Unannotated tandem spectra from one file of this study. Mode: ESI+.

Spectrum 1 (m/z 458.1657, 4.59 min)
57.0729 (12), 205.0555 (14), 219.0661 (16), 233.0403 (29), 233.0760 (12), 247.0601 (12), 251.0506 (18), 285.1155 (12), 307.0406 (44), 325.0514 (100), 349.1283 (18), 353.0518 (27), 367.1380 (28), 441.1410 (38)

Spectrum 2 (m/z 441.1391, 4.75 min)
57.0718 (12), 145.0578 (13), 205.0598 (14), 233.0466 (19), 251.0518 (28), 257.1061 (15), 261.0392 (16), 279.0425 (13), 307.0480 (32), 325.0532 (100), 353.0433 (20), 367.1457 (22), 377.1206 (19), 441.1343 (80)

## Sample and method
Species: Ginkgo biloba
Acquired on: 6520B Q-TOF LC/MS
Run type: standard
Project: MS/MS spectra of 48 purified compounds from Ginkgo Biloba
